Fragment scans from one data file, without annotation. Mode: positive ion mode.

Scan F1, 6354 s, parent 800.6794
strong (>30%): 192.0062 755.3687
medium (5-30%): 726.7064 161.1279 353.1530 768.5116 513.0121 577.5032 782.5433 527.3959 91.0518 764.5140 226.9528 551.8494 775.4289 184.0780 578.2639

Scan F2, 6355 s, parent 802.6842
strong (>30%): 601.5174
medium (5-30%): 69.0705 785.5851 355.1242 203.1770 666.7805 504.4111 140.0842 786.6646 561.4728 388.1506 530.8121 632.2770 226.9443 666.9517 530.4135 602.8899 371.1525

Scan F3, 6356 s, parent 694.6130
strong (>30%): 369.3494 295.2247
medium (5-30%): 277.2131 370.3495 259.2423 175.1458 64.9796 83.0869 147.1183 71.0842
weak (<5%): 57.0708 165.1660

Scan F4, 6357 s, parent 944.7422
strong (>30%): 74.0966 944.7353
weak (<5%): 100.1121

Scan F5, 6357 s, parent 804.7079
strong (>30%): 390.1483 540.5289 786.7695 522.5239 745.4794
medium (5-30%): 391.1466 491.3941 264.2673 568.5490 621.4756 256.2585 504.5036 184.0745 482.4176 493.4300 772.4998 566.5477 622.5910

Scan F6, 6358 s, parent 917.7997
strong (>30%): 46.0655 917.7889
medium (5-30%): 883.7784 601.5135 47.0672 261.2159 578.5229 615.4969 781.5467 287.2328 579.5190 482.3738 288.2315 226.9473 882.7496 144.1340 780.5415 605.2852

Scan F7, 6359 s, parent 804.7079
strong (>30%): 522.5229 390.1485 745.4761 540.5292 804.7027
medium (5-30%): 391.1462 786.7723 58.0758 90.9768 302.3041 621.4798 95.0881 530.5214 495.4387 716.4712 603.5155 566.5444 523.5266

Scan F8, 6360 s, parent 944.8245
strong (>30%): 74.0968
medium (5-30%): 46.0665 311.0195 687.4853 289.2455 909.7812
weak (<5%): 350.2097

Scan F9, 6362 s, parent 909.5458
strong (>30%): 909.5430
medium (5-30%): 283.0209 649.5027 849.6823 796.6457 488.8952 46.0644 136.0434 86.0946 626.5167 310.0152 488.8666
weak (<5%): 846.2888 652.5275 665.5169 842.5157 627.5300 430.9044

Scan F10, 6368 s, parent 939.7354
strong (>30%): 939.7367
medium (5-30%): 313.0237 922.7430 226.9514 811.5062 789.5512 247.2007 46.0640 613.4907 47.0694 100.1098 666.5090 872.5789 657.4969 860.5591
weak (<5%): 509.3096 191.1754 649.5115

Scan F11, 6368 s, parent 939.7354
strong (>30%): 939.7279
medium (5-30%): 315.2616 74.0929 597.4825 844.9110 580.5450 257.1840 601.5110 907.5324 855.5795
weak (<5%): 885.7637 858.5517 579.5281 735.7083 644.2805 871.6638 605.5507 894.5999

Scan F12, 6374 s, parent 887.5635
strong (>30%): 887.5562 283.0186 627.5312
medium (5-30%): 615.4958 871.5601 81.0325 819.6572 589.4120 871.7296 574.4825 277.2106 871.6211 576.4958 820.6332 448.7867 871.7899
weak (<5%): 46.0653 616.4911

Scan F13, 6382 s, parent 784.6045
strong (>30%): 184.0723
medium (5-30%): 81.0715 83.0827 750.5066 393.8333 550.2961 372.8697 495.4440
weak (<5%): 226.9529

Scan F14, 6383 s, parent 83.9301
strong (>30%): 51.9396 41.0387 55.9445 67.0410 55.0535 56.0486

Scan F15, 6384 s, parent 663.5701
strong (>30%): 663.5649 369.3495 277.2136 161.1308
medium (5-30%): 105.0702 295.2277 147.1187 217.1919 607.3976 495.2668 358.1917 226.9532 323.1884 149.1290 233.2274 259.2349 658.3622 243.2082

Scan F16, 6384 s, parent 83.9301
strong (>30%): 41.0385 51.9409 55.9467 42.0349
medium (5-30%): 56.0483 55.0530

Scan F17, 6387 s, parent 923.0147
strong (>30%): 923.0105
medium (5-30%): 100.1120
weak (<5%): 115.1101 231.1694 605.5450 822.0497 46.0659 261.1772 639.4926 640.5013 659.5103 319.2238 147.1099 663.2505 617.5118 83.0830 901.7402 464.4275

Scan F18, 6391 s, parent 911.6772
strong (>30%): 911.6730
medium (5-30%): 46.0660 651.5242
weak (<5%): 830.5415 330.1024 431.0894 372.8923 263.2365 100.1129 756.5862 226.9470 630.5464 284.0202 652.5432 579.5284 286.9951 278.2102 631.4176

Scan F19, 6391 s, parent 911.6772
strong (>30%): 911.6768
medium (5-30%): 283.0175 226.9503 651.5232 301.2148 265.0008 577.5229 677.2143 801.7589
weak (<5%): 313.1755 546.3496 629.5547 613.3364 603.5214 603.5481 197.0732 863.7159 724.5284

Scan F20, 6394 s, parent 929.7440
strong (>30%): 46.0654 902.9831 202.1585 603.5417 896.0526 835.7173 687.8038 616.4883 521.8442 870.0645 74.0975 666.4741 651.4963
medium (5-30%): 679.7037 862.4608 911.7036 638.1877 657.2617

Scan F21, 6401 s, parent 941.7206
strong (>30%): 941.7196 46.0654
medium (5-30%): 226.9524 627.5305 277.2134 635.4600 105.0728 909.7220 907.7666 359.1588 223.1425 308.1239 580.5316 657.2009 282.1982 441.8674 412.6957
weak (<5%): 605.5402

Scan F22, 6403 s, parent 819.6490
strong (>30%): 46.0659 819.6440
medium (5-30%): 597.4849
weak (<5%): 700.7996

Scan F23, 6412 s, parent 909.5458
strong (>30%): 909.5428
medium (5-30%): 283.0184 649.4955 136.0464 900.1080 796.6546 203.0643 727.8262 208.0995 626.5246 74.0985 624.5056 818.8098 824.0416 137.0481 650.5081
weak (<5%): 891.7603 632.5611

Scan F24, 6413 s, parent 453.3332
strong (>30%): 187.0357
medium (5-30%): 318.7931 453.3333 408.7868 363.7874 379.7802 90.9758
weak (<5%): 289.7874 218.8673 131.0715

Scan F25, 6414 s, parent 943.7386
strong (>30%): 943.7339 46.0654
medium (5-30%): 285.2205 606.5471 277.2135 908.7657
weak (<5%): 732.9772 94.0776 604.5495 207.2074 227.9499 47.0683 808.5629 876.7482 179.1423 602.5868 581.3985 876.5608

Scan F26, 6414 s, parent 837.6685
strong (>30%): 837.6633 86.0603 803.4766 795.5380 44.0506 184.0742 804.5069
medium (5-30%): 511.2475 778.6057 523.4743 578.5126 603.4949 361.8721 46.0636 603.5429 315.6865 311.2617 805.4886

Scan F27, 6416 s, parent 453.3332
strong (>30%): 187.0359 453.3353 318.7917
medium (5-30%): 363.7893 408.7864 273.7945 319.7972 289.7827 262.8539 183.8895
weak (<5%): 379.7832 149.9203

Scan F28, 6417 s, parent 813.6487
strong (>30%): 813.6548
medium (5-30%): 184.0724 40.9614 121.0985 745.6247 563.8056 599.4978
weak (<5%): 711.5906 725.9597 192.1822 152.1852 745.7595 237.1434 745.0649 790.5164 541.4324 677.0654 104.1030

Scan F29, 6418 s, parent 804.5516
strong (>30%): 804.5459
medium (5-30%): 621.4819 389.3803 184.0690 745.4813 483.4206 100.1105 624.5585 284.2943
weak (<5%): 323.7185 262.9185 464.8928 772.6824 797.5092 167.0073 521.7801 445.9579 146.9788

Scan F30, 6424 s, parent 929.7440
strong (>30%): 616.5038 226.9465 615.4946 898.5534 179.1405 46.0640 617.5051 262.2577 518.3110 603.5214 883.9987 348.8729 606.5494 200.9421 604.5322 831.7902 830.7812 841.4583

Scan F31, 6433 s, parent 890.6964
strong (>30%): 890.6879 591.4965
medium (5-30%): 603.5283 617.5177 592.4983 593.5125 577.5199 315.1906
weak (<5%): 74.0989 198.9718 311.2542 594.5161 822.6571 597.4819 109.1001 618.5109 575.5034 147.1143

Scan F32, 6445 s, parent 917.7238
strong (>30%): 917.7166
medium (5-30%): 46.0660 616.5002 100.1116 342.8589
weak (<5%): 618.4913 74.0975 779.8141 580.5256 617.5427 901.5207 604.5265 626.5240 849.3762 637.2357 617.5031 579.5281 850.6623

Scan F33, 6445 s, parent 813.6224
strong (>30%): 745.6322 184.0729
medium (5-30%): 746.6324 100.1112 813.6119 157.1378 185.0761 515.3590 342.2932 467.4037
weak (<5%): 69.0689 795.6455 541.8931 139.1032 541.9489

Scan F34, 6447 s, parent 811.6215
strong (>30%): 811.6156 90.0933
medium (5-30%): 184.0731 625.5223 628.5272 120.9673 155.1051 547.0439 206.0168 752.5160
weak (<5%): 791.1812 97.1023 336.9273 728.2380 629.5540 604.8209 765.9792

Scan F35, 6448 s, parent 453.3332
strong (>30%): 187.0347 318.7932
medium (5-30%): 363.7889 408.7886 453.3338 379.7837 273.7886
weak (<5%): 188.0412 289.7890

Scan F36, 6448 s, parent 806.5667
strong (>30%): 46.0655 806.5627 184.0738
medium (5-30%): 226.9491 523.5248 660.3240 767.4630 86.0942 774.5557 524.5152
weak (<5%): 623.4866 533.8033 671.0112 624.4949 550.5411 686.4263 607.0130 624.4254

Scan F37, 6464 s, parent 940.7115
strong (>30%): 940.7035
medium (5-30%): 46.0653 318.2104 316.1931 804.5311 579.4954 804.5618 478.8346
weak (<5%): 643.5306 619.5273 335.2497 373.2404 641.4961 736.7092 620.1759 226.9507 665.0281 843.0212

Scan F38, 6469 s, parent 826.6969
strong (>30%): 425.2018 100.1103 780.4253 736.4387 527.4136 646.6011 794.6233 184.0684 216.9188 206.0493 555.7750 418.8583 545.4120
medium (5-30%): 683.4317 795.4352 297.1991 540.1617 692.2784

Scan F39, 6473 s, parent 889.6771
strong (>30%): 821.6614 889.6824
medium (5-30%): 617.5146 90.0924 591.4998 822.6687 577.5167 111.1158 74.0955 603.5208 592.4945 627.5252 342.3100 124.1224
weak (<5%): 243.2073 873.7589 629.5416 647.4176

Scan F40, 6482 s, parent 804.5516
strong (>30%): 804.5459
medium (5-30%): 745.4735 100.1116 73.0639 507.4339 561.4829 621.4781 369.3536 449.1685 356.8544 185.0761 499.3363 562.4863 545.4609 314.2610 732.0048 109.0995 427.2586

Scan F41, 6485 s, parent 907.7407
strong (>30%): 907.7292
medium (5-30%): 285.2195 69.0715 605.5359 187.1442 664.8082 763.7556 199.1466 825.6416 705.2406 60.0801 158.9653
weak (<5%): 324.1001 872.7255 623.5040 771.7451 200.9421 315.2211

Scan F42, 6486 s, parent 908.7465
strong (>30%): 283.0163 226.9506 840.7417 60.0794 712.4293 285.2175 606.5413 840.5367 627.5405 544.3374 625.5061 891.4436
medium (5-30%): 626.5164 624.4866 109.0761 701.6337 891.6842 631.5600

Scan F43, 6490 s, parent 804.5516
strong (>30%): 804.5502
medium (5-30%): 745.4727 537.2134 173.1261 604.5060 533.4465 507.4370 158.9592 746.4756 621.4915 403.3591 140.0661 505.4232 450.8008 770.8330 548.3969 684.5225 164.0058

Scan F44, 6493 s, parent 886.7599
strong (>30%): 88.0755 563.5074 341.2983 627.0995 88.1096 627.5224 854.7697 259.2012 692.7836 226.9536 283.0190 277.2167 265.2540 869.8205 551.5077 91.9777
medium (5-30%): 575.4840 627.5596

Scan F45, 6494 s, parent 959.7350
strong (>30%): 959.7332
medium (5-30%): 899.7000 161.0908 258.1543 184.0696 677.3597 772.6345 913.6957 759.7895 913.4950 433.1663 86.0975 660.5956 914.4786 744.0081 631.4151 629.7975 472.8909

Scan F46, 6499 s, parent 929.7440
strong (>30%): 314.2109 635.4671 616.5024 121.0981 69.0697 361.2719 898.7428 850.5895 913.6910 812.7815 765.5746 332.1457 911.7738 912.8130 904.5245 869.0068 618.8839 762.3300

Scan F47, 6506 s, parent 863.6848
strong (>30%): 551.4832 114.0921 830.8898 519.4528 638.5512 549.4819 578.5110 696.3744 812.0536 547.4678 761.9695 795.6553 530.8514 57.0681
medium (5-30%): 617.5221 517.4151 846.9617 837.7634

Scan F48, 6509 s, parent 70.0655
strong (>30%): 43.0547 70.0634 42.0329

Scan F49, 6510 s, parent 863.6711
strong (>30%): 863.6664 728.0129 764.6937 340.9564 362.9162 767.4156 828.6945 831.0184
medium (5-30%): 603.5237 796.7056 312.8919 846.2659 604.5309 550.4890 795.6534 848.9726 156.1405 768.1537

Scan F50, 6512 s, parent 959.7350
strong (>30%): 959.7354 226.9509
medium (5-30%): 899.7097 619.1685 772.6493 900.7168 145.1005 166.9332 927.4353 160.0304 645.2206 325.2038 601.1679 542.4905 73.0250 913.6889 601.1357 910.5508

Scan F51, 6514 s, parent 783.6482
strong (>30%): 783.6431 184.0726
medium (5-30%): 90.9760 100.1107 71.0743 64.9783 86.0973 724.4871 457.7433 513.3812 455.9282 663.4456 88.0466 359.0198 460.4477 567.0585 752.1078
weak (<5%): 631.7297

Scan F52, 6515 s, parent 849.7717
strong (>30%): 100.1123
medium (5-30%): 101.1157 781.5571 84.0891 782.5623

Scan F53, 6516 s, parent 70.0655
strong (>30%): 70.0660 41.0402
medium (5-30%): 43.0419 68.0516

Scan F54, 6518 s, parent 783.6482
strong (>30%): 783.6465 184.0721
medium (5-30%): 724.4927 87.0982 109.0651 527.4036 669.4155 185.0670 750.4891 716.1138 351.1709 332.9117 663.4447 494.1165
weak (<5%): 444.2523 121.0515 600.4933 603.5729

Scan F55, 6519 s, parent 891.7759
strong (>30%): 617.5053 592.4982 578.5168 591.4955 618.5145 546.4567 604.5295 891.7846 874.7565 162.1346
medium (5-30%): 545.4557 596.4830 577.5175 175.1451 107.0855 544.4485 605.5400 429.3772

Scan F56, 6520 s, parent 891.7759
strong (>30%): 591.4881 618.5187 592.4926 578.5231 593.5012 617.5051 572.4677 603.5300 604.5378 646.4832
medium (5-30%): 823.6068 177.1584 96.0884 831.5203 83.0853 875.7446 407.9485 874.7407

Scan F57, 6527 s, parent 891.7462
strong (>30%): 592.5003 285.2198
medium (5-30%): 279.8909 618.5009 140.0645 593.4988 874.7405 256.9721 604.5360 620.8350 591.4836 823.6727 545.4493 687.8597 569.4545 603.5240 581.3228 286.2196

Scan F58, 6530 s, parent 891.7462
strong (>30%): 592.5034 617.5165 618.5214 109.0646 190.1632 571.4758 175.1448 545.4575 288.2235 578.5267 185.1275 133.1053 835.1301 591.4946 131.0859 823.6657 824.1893 591.5244

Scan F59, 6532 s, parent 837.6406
strong (>30%): 837.6353
medium (5-30%): 701.8177 128.1071 415.3971 820.7972 613.5256
weak (<5%): 90.0965 566.8934 750.9993 789.0195 766.5226 502.3281 804.0256 655.5541 701.0175 362.9316 566.8566 714.4506

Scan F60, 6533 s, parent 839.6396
strong (>30%): 771.6453 772.6455
medium (5-30%): 495.4310 46.0649 227.9510 808.4708 771.5173 191.1398 285.2368 764.0087
weak (<5%): 299.2136 619.6833

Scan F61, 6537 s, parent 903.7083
strong (>30%): 903.7037
medium (5-30%): 627.5278 854.7283 200.9476 317.1989 635.4534 652.5308 572.4803 840.0565 604.5323 431.3428 533.3312 616.4998 603.5176 763.7475 551.3645 855.7285 835.6644

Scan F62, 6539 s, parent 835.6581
strong (>30%): 86.0958 835.6658
medium (5-30%): 503.0952 184.0697 226.9476 595.4606 697.8181 200.9448 87.0981 708.4950 161.0792 128.1092 363.9241 563.8312 817.6961 804.3681 205.1907 690.9345

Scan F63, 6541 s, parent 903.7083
strong (>30%): 903.7029
medium (5-30%): 901.5726 102.0648 616.5001 317.2023 835.5956 86.0941 809.5724 257.1850 854.7328 192.0714 622.4828 278.2153 277.2144 627.5258 823.6536 836.6562 575.4842

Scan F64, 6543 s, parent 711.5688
strong (>30%): 711.5671 46.0661
medium (5-30%): 343.2218 341.3022 369.3525 567.4722 179.1761
weak (<5%): 165.0864 226.9478 344.9412 530.8990 629.7491 303.2302 519.0029

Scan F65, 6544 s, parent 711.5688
strong (>30%): 711.5668
medium (5-30%): 343.2244 387.2900 46.0640
weak (<5%): 431.3589 412.3263 303.2243 439.7989 575.8335 305.9803 255.2078 525.1621 343.3559 47.0700 508.1313 698.9468 439.8792 440.8869

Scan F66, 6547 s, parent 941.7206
strong (>30%): 941.7186 46.0662
medium (5-30%): 278.2198 130.1539 123.0799 614.4945 619.4792 448.9067 644.5316 806.5599 644.4520 793.5749 711.9521 365.2002 907.7695 217.1905 873.6821 317.2004

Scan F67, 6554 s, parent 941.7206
strong (>30%): 941.7200
medium (5-30%): 226.9480 90.0892 301.1346 173.0965 46.0656 933.0943 545.4467 926.1249 502.8432 201.1607 805.5593 630.5425 889.7451 873.6973 378.9120 727.1660 873.5255

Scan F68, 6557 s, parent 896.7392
strong (>30%): 896.7286
medium (5-30%): 46.0657 828.5405
weak (<5%): 829.5573 733.9057 578.5096 617.4441 226.9482 193.0840 825.2112 324.6627 393.3418 580.9163 613.5358 699.5122 352.9134 852.5591 577.5117

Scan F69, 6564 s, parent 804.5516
strong (>30%): 804.5523 507.4355
medium (5-30%): 95.0863 745.4749 621.4937 547.4611 57.0700 736.9938 545.4327 328.1258 561.4884 517.4249 746.4721 263.2365 509.4462 587.4898 559.4636 559.4057

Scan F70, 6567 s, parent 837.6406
strong (>30%): 837.6431 111.1170 191.0724 402.1804
medium (5-30%): 90.9764 85.0659 100.1109 128.1044 558.5576 792.0051 71.0831 226.9540 747.2119 718.6286 653.5404 664.8063 115.9645 754.4467

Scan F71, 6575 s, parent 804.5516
strong (>30%): 804.5445 745.4709 621.4874
medium (5-30%): 86.0950 495.4301 573.4749 599.5077 535.4728 788.5271 252.2329 474.9272 563.5071 577.5129 506.4233 521.4451 545.4703 505.4154 667.9211

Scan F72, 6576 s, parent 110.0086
strong (>30%): 68.9831 83.0622 83.0442 82.0648 69.9339
medium (5-30%): 69.0016 95.0740

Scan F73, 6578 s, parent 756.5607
strong (>30%): 74.0943 481.4137 184.0738 535.8477 343.0320 469.4243 95.0847 153.0527 125.0001 511.4447 85.1000 537.4899 482.4197 351.7168 540.9463 430.8898 756.5590
medium (5-30%): 153.1774

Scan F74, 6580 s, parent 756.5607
strong (>30%): 184.0706 444.8565 756.5563 686.5376 468.4068
medium (5-30%): 470.3285 416.8621 123.0431 511.4539 697.3746 725.1118 483.4218 689.5814 715.9453 673.1161 497.4398 552.8854 295.1439

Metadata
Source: Homo sapiens
Mass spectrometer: 6545 Q-TOF LC/MS
Title: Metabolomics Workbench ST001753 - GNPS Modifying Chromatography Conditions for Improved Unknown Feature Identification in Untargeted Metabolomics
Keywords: GNPS
MassIVE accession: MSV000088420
